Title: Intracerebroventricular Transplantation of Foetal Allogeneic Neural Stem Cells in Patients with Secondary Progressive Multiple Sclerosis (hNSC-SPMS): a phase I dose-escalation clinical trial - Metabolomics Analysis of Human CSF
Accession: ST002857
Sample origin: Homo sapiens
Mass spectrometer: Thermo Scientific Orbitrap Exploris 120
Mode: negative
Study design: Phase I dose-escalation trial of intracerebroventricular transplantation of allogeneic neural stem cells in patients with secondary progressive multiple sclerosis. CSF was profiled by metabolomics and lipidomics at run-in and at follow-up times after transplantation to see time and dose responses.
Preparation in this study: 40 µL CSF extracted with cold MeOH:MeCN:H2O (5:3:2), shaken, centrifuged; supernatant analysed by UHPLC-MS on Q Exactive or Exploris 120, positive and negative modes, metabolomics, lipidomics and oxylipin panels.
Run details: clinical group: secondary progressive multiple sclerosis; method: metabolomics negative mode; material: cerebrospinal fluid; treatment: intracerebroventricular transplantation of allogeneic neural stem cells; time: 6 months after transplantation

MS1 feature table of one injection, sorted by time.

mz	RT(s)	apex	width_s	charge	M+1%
604.936	45	4.1e5	4	-	-
580.905	45	3.8e5	7	-	-
528.932	45	3.6e5	6	-	-
596.920	45	3.5e5	6	-	-
648.893	45	3.4e5	6	-	-
668.890	45	3.4e5	1	-	-
657.917	45	3.2e5	5	-	-
770.889	45	3.2e5	5	-	-
521.924	45	2.9e5	6	-	-
768.872	45	2.9e5	6	-	-
615.990	45	2.6e5	7	-	-
758.909	45	2.4e5	5	-	-
803.876	45	2.2e5	3	-	-
599.457	45	2.2e5	3	-	-
551.447	45	2.0e5	4	-	-
370.935	45	1.7e5	2	-	-
575.914	45	1.6e5	2	-	-
168.973	45	1.5e5	1	-	-
100.986	45	6.9e5	12	-	-
611.943	45	6.7e5	6	-	-
411.991	45	6.0e5	7	-	-
582.922	45	4.1e5	5	-	-
812.899	45	3.9e5	7	-	-
164.978	45	3.7e5	6	-	-
589.930	45	3.6e5	6	-	-
683.914	45	3.0e5	6	-	-
616.916	45	2.6e5	6	-	-
574.907	45	2.4e5	6	-	-
572.918	45	2.3e5	7	-	-
686.432	45	1.8e5	4	-	-
798.903	45	1.7e5	2	-	-
647.943	45	1.7e5	4	-	-
571.443	45	1.7e5	4	-	-
539.466	45	1.4e5	1	-	-
434.949	45	1.0e6	8	-	-
182.989	45	8.7e5	9	-	-
570.942	45	6.2e5	6	-	-
565.969	45	6.1e5	6	-	-
577.950	45	5.8e5	6	2	41
569.934	45	5.2e5	5	-	-
